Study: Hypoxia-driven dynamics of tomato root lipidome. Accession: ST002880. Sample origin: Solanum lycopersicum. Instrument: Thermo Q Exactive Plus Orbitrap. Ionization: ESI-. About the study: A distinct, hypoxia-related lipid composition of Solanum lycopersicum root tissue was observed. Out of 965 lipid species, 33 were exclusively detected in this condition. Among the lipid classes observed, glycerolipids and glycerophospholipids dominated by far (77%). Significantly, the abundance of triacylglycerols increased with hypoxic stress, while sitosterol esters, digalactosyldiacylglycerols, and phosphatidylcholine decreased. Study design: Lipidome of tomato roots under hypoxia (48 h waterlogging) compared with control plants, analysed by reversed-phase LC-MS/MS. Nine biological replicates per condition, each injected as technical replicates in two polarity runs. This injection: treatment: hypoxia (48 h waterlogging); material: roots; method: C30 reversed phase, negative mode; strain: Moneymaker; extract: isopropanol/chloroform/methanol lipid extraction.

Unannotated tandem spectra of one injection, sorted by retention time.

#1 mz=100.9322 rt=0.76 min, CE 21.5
mzs = { 71.0248, 83.9292, 100.9321 };
intensities = { 2, 1, 100 };

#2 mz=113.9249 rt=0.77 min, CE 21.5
mzs = { 68.9942, 69.9976, 97.9299, 113.9249 };
intensities = { 11, 12, 11, 100 };

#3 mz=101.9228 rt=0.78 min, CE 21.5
mzs = { 99.9244, 101.9227 };
intensities = { 100, 36 };

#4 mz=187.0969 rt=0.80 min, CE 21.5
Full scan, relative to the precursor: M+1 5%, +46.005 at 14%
mzs = { 71.0933, 71.0975, 97.9301, 98.9377, 99.9243, 100.9321, 113.9249, 115.9190, 116.9269, 123.0268, 125.0958, 126.0996, 142.8969, 143.0705, 158.8918, 159.8927, 187.0969 };
intensities = { 7, 4, 5, 4, 5, 3, 9, 5, 3, 2, 43, 3, 4, 2, 4, 7, 100 };

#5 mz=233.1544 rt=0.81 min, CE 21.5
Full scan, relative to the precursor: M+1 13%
mzs = { 83.0486, 103.1220, 188.9409, 233.1542 };
intensities = { 2, 1, 3, 100 };

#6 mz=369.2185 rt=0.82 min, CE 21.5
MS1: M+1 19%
mzs = { 63.0632, 70.9404, 70.9447, 72.9739, 161.0232, 287.8835, 293.7050 };
intensities = { 41, 95, 100, 32, 84, 32, 33 };

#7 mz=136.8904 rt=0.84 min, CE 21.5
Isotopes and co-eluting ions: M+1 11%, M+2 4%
mzs = { 70.8805, 70.8847, 89.9242, 93.0276, 93.0331, 93.0444, 108.8981, 124.8934, 136.8906 };
intensities = { 1, 5, 1, 1, 5, 2, 4, 1, 100 };

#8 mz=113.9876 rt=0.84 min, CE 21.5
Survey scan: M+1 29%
mzs = { 68.9942, 69.9976, 75.9113, 97.8792, 97.9300, 113.9876 };
intensities = { 100, 81, 7, 7, 41, 21 };

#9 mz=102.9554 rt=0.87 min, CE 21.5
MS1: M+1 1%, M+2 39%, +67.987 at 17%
mzs = { 55.9603, 57.0331, 59.0486, 66.9129, 72.9285, 74.9603, 102.9554 };
intensities = { 6, 66, 22, 7, 6, 100, 78 };

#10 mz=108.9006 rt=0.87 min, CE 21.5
mzs = { 71.0685, 71.0726, 80.9734, 108.9006 };
intensities = { 4, 6, 3, 100 };

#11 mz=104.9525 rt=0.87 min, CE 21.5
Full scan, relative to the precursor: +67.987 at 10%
mzs = { 57.6731, 70.4328, 70.4370, 76.9574, 93.4226, 101.1822, 104.9523 };
intensities = { 12, 56, 26, 88, 11, 10, 100 };

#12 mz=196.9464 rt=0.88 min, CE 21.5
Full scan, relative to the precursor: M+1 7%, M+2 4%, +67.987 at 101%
mzs = { 70.9461, 112.9843, 129.0543, 153.0911 };
intensities = { 3, 100, 6, 6 };

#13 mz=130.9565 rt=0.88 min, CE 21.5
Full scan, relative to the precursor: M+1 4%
mzs = { 57.0330, 59.0123, 59.0486, 85.0645, 87.0437, 100.9315, 113.0227, 113.9249, 115.9194 };
intensities = { 74, 23, 22, 62, 100, 13, 14, 37, 25 };

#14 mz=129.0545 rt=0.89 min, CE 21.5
mzs = { 57.0331, 67.0175, 69.0425, 69.0466, 85.0280, 129.0544 };
intensities = { 32, 21, 19, 100, 11, 17 };

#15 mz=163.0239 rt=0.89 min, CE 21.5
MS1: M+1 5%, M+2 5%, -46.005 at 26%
mzs = { 56.9500, 66.0457, 70.0090, 70.0131, 78.9173, 88.0066, 89.0228, 93.0335, 94.9236, 94.9794, 103.0016, 104.9521, 116.9271, 118.9913, 119.0489, 134.8934 };
intensities = { 2, 3, 17, 3, 2, 2, 5, 2, 100, 4, 2, 3, 4, 18, 49, 2 };

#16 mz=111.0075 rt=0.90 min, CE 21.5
mzs = { 52.9996, 55.0175, 83.0123, 111.0074 };
intensities = { 3, 15, 100, 51 };

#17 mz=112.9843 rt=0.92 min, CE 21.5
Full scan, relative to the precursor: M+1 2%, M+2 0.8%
mzs = { 68.9942, 74.9958, 84.9894, 85.0453, 112.9840 };
intensities = { 100, 3, 7, 3, 11 };

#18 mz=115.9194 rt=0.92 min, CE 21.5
mzs = { 69.0243, 69.0285, 73.0280, 99.9243, 115.9194 };
intensities = { 6, 2, 1, 11, 100 };

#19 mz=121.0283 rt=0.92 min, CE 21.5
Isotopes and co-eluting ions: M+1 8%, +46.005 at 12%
mzs = { 61.9868, 70.5129, 121.0282 };
intensities = { 1, 2, 100 };

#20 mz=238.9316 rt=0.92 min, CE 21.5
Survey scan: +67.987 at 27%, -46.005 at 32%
mzs = { 83.0124, 94.9236, 96.9208, 102.9554, 112.9844, 151.1119, 167.1074, 170.9431, 195.1024, 195.1385, 221.1182, 223.0281 };
intensities = { 3, 6, 3, 100, 9, 6, 2, 2, 3, 10, 3, 2 };

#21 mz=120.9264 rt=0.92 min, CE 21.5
mzs = { 61.9867, 70.9913 };
intensities = { 39, 100 };

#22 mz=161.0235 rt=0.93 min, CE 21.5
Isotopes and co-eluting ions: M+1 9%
mzs = { 57.0331, 59.0123, 71.0122, 72.9916, 73.0279, 85.0277, 89.0228, 92.9266, 102.9306, 102.9553, 113.0230, 115.0191, 115.9193, 116.9195, 116.9269, 117.9174, 132.9796, 161.0234 };
intensities = { 1, 2, 2, 6, 1, 1, 2, 23, 5, 1, 1, 1, 2, 2, 1, 13, 2, 100 };

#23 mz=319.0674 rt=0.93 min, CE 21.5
mzs = { 68.9941, 83.0124, 89.0229, 92.9266, 94.9232, 102.9554, 111.0070, 112.0387, 112.9842, 121.0282, 139.0021, 180.0661, 229.0350, 273.0246, 275.0761, 277.1230, 319.0663 };
intensities = { 2, 6, 25, 18, 2, 5, 3, 2, 44, 5, 5, 4, 100, 3, 2, 6, 28 };

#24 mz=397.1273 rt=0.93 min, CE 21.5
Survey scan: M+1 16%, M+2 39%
mzs = { 61.9868, 92.9265, 102.9554, 112.9842, 155.1067, 197.0215, 199.0969, 228.9025, 397.1278 };
intensities = { 5, 9, 11, 3, 9, 3, 100, 5, 8 };

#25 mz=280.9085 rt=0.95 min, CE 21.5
mzs = { 57.0330, 85.0279, 99.0074, 99.0436, 100.0105, 101.0115, 111.0073, 112.9843, 115.0386, 128.9582, 129.0181, 130.0214, 131.0224, 173.0083, 174.0116, 175.0127, 237.1488, 263.1289 };
intensities = { 5, 7, 9, 4, 3, 2, 4, 100, 2, 12, 22, 9, 13, 4, 2, 5, 2, 3 };

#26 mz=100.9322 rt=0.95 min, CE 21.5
mzs = { 57.0330, 73.0280, 100.9322 };
intensities = { 2, 3, 100 };

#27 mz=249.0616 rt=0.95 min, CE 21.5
mzs = { 72.9915, 112.9843, 115.0021, 117.0543, 135.0438, 136.0473, 145.0127, 161.0446 };
intensities = { 5, 100, 5, 11, 3, 2, 5, 19 };

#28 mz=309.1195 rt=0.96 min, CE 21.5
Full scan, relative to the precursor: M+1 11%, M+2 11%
mzs = { 75.0072, 89.0227, 92.9265, 99.0435, 101.0227, 101.0593, 103.0018, 104.9527, 113.0231, 115.0023, 143.0699, 147.0441, 175.0242, 207.0504, 263.1128, 273.0984, 291.1250, 291.1963 };
intensities = { 10, 7, 14, 7, 8, 54, 7, 21, 7, 6, 7, 100, 48, 11, 9, 8, 7, 10 };

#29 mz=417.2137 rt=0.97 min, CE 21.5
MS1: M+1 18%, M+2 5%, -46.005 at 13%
mzs = { 59.0123, 83.0488, 89.0229, 112.9842, 161.0448, 173.0811, 187.0969, 205.0870, 209.1181, 211.0975, 247.1183, 255.1243, 261.1340, 280.0390, 285.0404, 371.1118, 371.2076, 417.2135 };
intensities = { 3, 4, 4, 17, 7, 14, 15, 4, 6, 7, 7, 4, 8, 3, 15, 4, 23, 100 };

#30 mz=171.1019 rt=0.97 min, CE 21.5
mzs = { 57.0330, 69.9413, 69.9456, 71.0124, 83.0124, 83.0485, 84.0076, 99.0801, 102.9554, 109.0647, 111.0806, 125.0960, 127.0751, 127.1114, 128.0785, 142.0130, 153.0905, 171.1017 };
intensities = { 1, 1, 2, 1, 4, 1, 1, 1, 13, 2, 1, 1, 20, 2, 1, 1, 1, 100 };

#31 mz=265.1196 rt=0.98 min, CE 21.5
mzs = { 59.0124, 99.0073, 112.0392, 112.9843, 129.0184, 180.9724, 203.1073, 219.1135, 221.1179, 221.1528, 235.0975, 237.1497, 247.1334 };
intensities = { 2, 3, 3, 100, 6, 4, 2, 24, 3, 2, 2, 3, 3 };

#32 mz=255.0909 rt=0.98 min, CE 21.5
mzs = { 59.0123, 102.9554, 112.9844, 169.1227, 170.9434, 171.0655, 171.1015, 183.1385, 187.0966, 193.1228, 209.0798, 209.1180, 211.0877, 211.1334, 219.1022, 237.1133, 237.1497, 255.0881 };
intensities = { 15, 100, 19, 4, 6, 3, 15, 13, 10, 9, 3, 4, 8, 51, 6, 21, 4, 11 };

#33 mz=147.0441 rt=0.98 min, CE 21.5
mzs = { 59.0123, 71.0123, 71.0487, 80.0026, 89.0229, 90.9219, 90.9321, 91.9300, 93.9460, 102.9317, 119.0487, 119.9241, 147.0441 };
intensities = { 1, 1, 2, 1, 4, 1, 1, 1, 1, 1, 1, 1, 100 };

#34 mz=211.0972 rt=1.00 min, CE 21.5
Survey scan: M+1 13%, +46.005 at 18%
mzs = { 167.1068, 168.1101, 193.0861, 211.0969 };
intensities = { 100, 3, 3, 40 };

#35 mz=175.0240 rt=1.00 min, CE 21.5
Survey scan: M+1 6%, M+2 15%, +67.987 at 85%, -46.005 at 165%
mzs = { 59.0123, 71.0123, 72.9916, 73.0280, 75.0072, 85.0281, 87.0073, 115.0023, 146.9601, 175.0239 };
intensities = { 11, 24, 3, 2, 2, 3, 15, 100, 23, 79 };

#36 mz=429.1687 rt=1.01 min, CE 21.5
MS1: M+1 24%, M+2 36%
mzs = { 115.0023, 175.0238, 205.1592, 333.1709, 393.1921, 429.1682 };
intensities = { 4, 100, 3, 23, 3, 15 };

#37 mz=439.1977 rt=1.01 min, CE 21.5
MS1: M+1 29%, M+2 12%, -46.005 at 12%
mzs = { 69.0284, 115.0023, 175.0239, 205.1592, 241.0867, 241.1443, 333.1710 };
intensities = { 3, 5, 100, 6, 4, 3, 21 };

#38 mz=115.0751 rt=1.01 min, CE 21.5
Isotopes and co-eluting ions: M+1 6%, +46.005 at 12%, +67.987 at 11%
mzs = { 58.0046, 59.0122, 68.9942, 71.0124, 71.0487, 87.0072, 97.9297, 99.0437, 99.9244, 101.0598, 115.0751 };
intensities = { 2, 5, 6, 3, 14, 8, 2, 23, 26, 2, 100 };

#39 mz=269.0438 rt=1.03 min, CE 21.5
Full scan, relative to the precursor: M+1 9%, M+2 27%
mzs = { 59.0124, 72.9916, 85.0279, 99.0073, 111.0073, 115.0384, 129.0180, 145.0128, 173.0080, 185.0811, 191.0187, 207.1387, 208.9851, 209.1171, 225.1490, 233.0664, 251.1286, 269.0455 };
intensities = { 6, 9, 3, 6, 2, 3, 11, 3, 11, 5, 3, 3, 2, 4, 19, 11, 3, 100 };

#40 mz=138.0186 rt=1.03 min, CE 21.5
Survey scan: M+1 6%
mzs = { 108.0203, 138.0184 };
intensities = { 11, 100 };

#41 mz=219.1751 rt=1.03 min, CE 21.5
mzs = { 57.0331, 71.0122, 72.9914, 73.0279, 83.0123, 85.0280, 99.0073, 111.0074, 112.9865, 129.0180, 142.9971, 173.0084, 191.1181, 219.1750 };
intensities = { 4, 1, 1, 2, 1, 4, 14, 6, 1, 20, 1, 5, 1, 100 };

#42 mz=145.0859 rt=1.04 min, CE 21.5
mzs = { 59.0124, 71.0123, 72.9912, 83.0487, 99.0072, 99.0801, 99.9241, 100.0830, 100.9321, 101.0594, 115.0022, 115.0750, 115.9194, 116.9196, 116.9270, 127.0750, 143.0700, 145.0859 };
intensities = { 7, 4, 2, 7, 2, 69, 3, 2, 17, 23, 3, 3, 43, 5, 2, 3, 2, 100 };

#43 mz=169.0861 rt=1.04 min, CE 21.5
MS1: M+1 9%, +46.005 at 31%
mzs = { 71.0487, 125.0959, 126.0993, 169.0861 };
intensities = { 2, 100, 3, 34 };

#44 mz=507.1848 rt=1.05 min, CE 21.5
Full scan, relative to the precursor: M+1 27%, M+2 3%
mzs = { 68.9942, 112.9842, 299.1858 };
intensities = { 8, 100, 2 };

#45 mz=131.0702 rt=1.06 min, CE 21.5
mzs = { 56.0052, 57.0331, 59.0124, 67.0082, 69.0329, 85.0644, 87.0438, 91.9926, 98.9377, 99.9243, 100.9322, 101.0594, 103.0747, 104.0461, 113.0230, 113.9249, 115.9192, 131.0700 };
intensities = { 2, 2, 12, 2, 2, 41, 17, 2, 2, 11, 4, 4, 3, 2, 3, 12, 12, 100 };

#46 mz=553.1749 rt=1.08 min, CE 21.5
mzs = { 100.9321, 115.9194, 151.0027, 158.9744, 175.0240, 387.0878, 401.1029, 427.0822, 469.0927, 509.1241 };
intensities = { 13, 29, 3, 100, 4, 3, 25, 12, 2, 32 };

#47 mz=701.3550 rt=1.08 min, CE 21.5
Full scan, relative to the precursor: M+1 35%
mzs = { 175.0240, 219.1749, 220.1464, 235.1700, 333.1710 };
intensities = { 4, 100, 11, 60, 6 };

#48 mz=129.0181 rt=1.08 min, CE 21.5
mzs = { 54.9266, 57.0330, 67.0175, 85.0279, 87.9736, 129.0180 };
intensities = { 13, 100, 98, 61, 15, 58 };

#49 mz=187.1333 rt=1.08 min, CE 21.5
mzs = { 59.0123, 85.0645, 87.0435, 99.9245, 101.0594, 115.0750, 125.0959, 126.0996, 129.0544, 129.0909, 141.0912, 141.1271, 143.1065, 143.1429, 157.1224, 169.0862, 169.1223, 187.1330 };
intensities = { 5, 2, 3, 2, 2, 4, 47, 1, 4, 4, 2, 2, 14, 1, 2, 6, 6, 100 };

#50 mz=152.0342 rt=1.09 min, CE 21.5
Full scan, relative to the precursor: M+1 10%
mzs = { 64.9508, 70.0231, 74.0054, 86.0233, 91.9298, 93.9455, 122.0360, 125.0957, 137.0190, 152.0342 };
intensities = { 1, 3, 3, 1, 2, 1, 4, 1, 1, 100 };

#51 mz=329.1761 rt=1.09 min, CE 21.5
mzs = { 69.0246, 157.1225, 163.0321, 171.1014, 211.1336, 229.1441, 311.2229, 329.1758 };
intensities = { 6, 4, 2, 2, 3, 3, 1, 100 };

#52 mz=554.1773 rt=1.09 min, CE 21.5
mzs = { 100.9322, 101.9322, 115.9194, 116.9195, 158.9744, 159.9749, 175.0243, 388.0929, 401.1028, 402.1064, 428.0851, 510.1278 };
intensities = { 15, 6, 32, 15, 100, 54, 3, 3, 5, 21, 9, 23 };

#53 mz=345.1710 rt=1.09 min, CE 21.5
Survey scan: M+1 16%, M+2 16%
mzs = { 131.0701, 185.0812, 237.1496, 299.1490, 345.1708 };
intensities = { 2, 1, 1, 1, 100 };

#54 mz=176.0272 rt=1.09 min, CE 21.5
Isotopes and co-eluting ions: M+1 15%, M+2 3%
mzs = { 59.0123, 60.0156, 71.0123, 72.0157, 73.0279, 86.0314, 87.0073, 88.0106, 114.0266, 115.0024, 116.0057, 117.0065, 128.0054, 133.0645, 147.9633, 162.0311, 176.0272 };
intensities = { 11, 5, 17, 14, 2, 2, 10, 9, 2, 48, 94, 6, 2, 2, 3, 9, 100 };

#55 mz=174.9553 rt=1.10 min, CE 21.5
mzs = { 59.0123, 71.0123, 73.0279, 85.0280, 87.0073, 115.0023, 146.9601 };
intensities = { 11, 24, 2, 2, 14, 100, 8 };

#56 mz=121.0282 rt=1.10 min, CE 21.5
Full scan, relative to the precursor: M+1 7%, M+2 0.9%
mzs = { 70.9048, 121.0282 };
intensities = { 1, 100 };

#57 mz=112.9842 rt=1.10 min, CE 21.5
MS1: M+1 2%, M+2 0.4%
mzs = { 68.9942, 112.9842 };
intensities = { 100, 10 };

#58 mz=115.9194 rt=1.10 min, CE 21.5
mzs = { 99.9243, 115.9193 };
intensities = { 11, 100 };

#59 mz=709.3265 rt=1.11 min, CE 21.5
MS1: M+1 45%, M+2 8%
mzs = { 315.1272 };
intensities = { 100 };

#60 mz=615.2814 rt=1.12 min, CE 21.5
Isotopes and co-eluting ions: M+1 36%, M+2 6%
mzs = { 115.0024, 175.0239, 205.1591, 221.0815, 333.1709 };
intensities = { 6, 100, 3, 35, 17 };

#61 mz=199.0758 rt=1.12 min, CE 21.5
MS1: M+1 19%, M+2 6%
mzs = { 93.0331, 94.0366, 96.9246, 101.0592, 110.9415, 137.0957, 142.0621, 153.0903, 155.1067, 181.0866, 199.0759 };
intensities = { 37, 1, 1, 3, 3, 2, 1, 1, 14, 1, 100 };

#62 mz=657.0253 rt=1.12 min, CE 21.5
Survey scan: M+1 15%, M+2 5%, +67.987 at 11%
mzs = { 61.9869, 71.0124, 72.9916, 99.0073, 127.0022, 263.1302, 611.1233 };
intensities = { 100, 2, 16, 7, 4, 3, 2 };

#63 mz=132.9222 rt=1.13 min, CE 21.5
mzs = { 100.9320, 115.9194, 116.9196, 132.9222 };
intensities = { 6, 100, 3, 20 };

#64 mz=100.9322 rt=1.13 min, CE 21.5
mzs = { 88.9635, 100.9322 };
intensities = { 1, 100 };

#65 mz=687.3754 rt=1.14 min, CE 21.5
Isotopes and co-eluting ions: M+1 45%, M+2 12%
mzs = { 71.0124, 175.0239, 221.1543, 236.1052, 293.1761, 333.1710 };
intensities = { 2, 31, 14, 29, 100, 3 };

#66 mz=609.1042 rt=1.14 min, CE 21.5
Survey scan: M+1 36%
mzs = { 215.1283, 537.0829, 609.1042 };
intensities = { 1, 2, 100 };

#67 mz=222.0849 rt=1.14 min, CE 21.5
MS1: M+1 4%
mzs = { 69.0114, 69.0330, 70.0364, 71.0487, 72.0520, 121.0282, 122.0316, 134.0358, 135.0393, 149.0965, 150.0996, 166.0623, 177.0907, 178.0408, 178.0949, 190.8883, 195.1383, 222.0854 };
intensities = { 54, 14, 6, 31, 14, 13, 14, 6, 11, 4, 14, 10, 3, 3, 28, 3, 34, 100 };

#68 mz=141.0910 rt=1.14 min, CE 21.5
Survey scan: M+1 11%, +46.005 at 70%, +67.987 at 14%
mzs = { 71.0352, 77.0811, 99.0801, 141.0909 };
intensities = { 1, 1, 6, 100 };

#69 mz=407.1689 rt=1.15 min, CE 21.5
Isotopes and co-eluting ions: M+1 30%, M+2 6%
mzs = { 68.9942, 112.9842 };
intensities = { 7, 100 };

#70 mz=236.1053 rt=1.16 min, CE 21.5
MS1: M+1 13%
mzs = { 192.1158, 218.0945, 236.1052 };
intensities = { 2, 1, 100 };

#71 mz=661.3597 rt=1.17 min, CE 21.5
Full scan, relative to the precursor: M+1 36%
mzs = { 59.0124, 101.0594, 115.0021, 157.0136, 158.9745, 175.0239, 223.1700, 265.1480, 266.1515, 267.1616, 293.1764, 333.1704, 393.1929 };
intensities = { 11, 10, 3, 6, 5, 78, 88, 20, 15, 100, 3, 6, 6 };

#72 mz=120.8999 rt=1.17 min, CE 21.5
mzs = { 69.5460, 120.8998 };
intensities = { 100, 28 };

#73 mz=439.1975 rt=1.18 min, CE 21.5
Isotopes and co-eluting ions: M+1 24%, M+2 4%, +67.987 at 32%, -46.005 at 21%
mzs = { 112.9841, 115.0023, 175.0239, 205.1598, 333.1710, 393.1920, 394.1021 };
intensities = { 3, 4, 100, 4, 18, 7, 2 };

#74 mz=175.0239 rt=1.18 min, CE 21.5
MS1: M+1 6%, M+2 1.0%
mzs = { 59.0124, 69.9445, 71.0124, 87.0073, 115.0023, 116.0058, 146.9601, 175.0239 };
intensities = { 11, 6, 23, 15, 100, 2, 34, 74 };
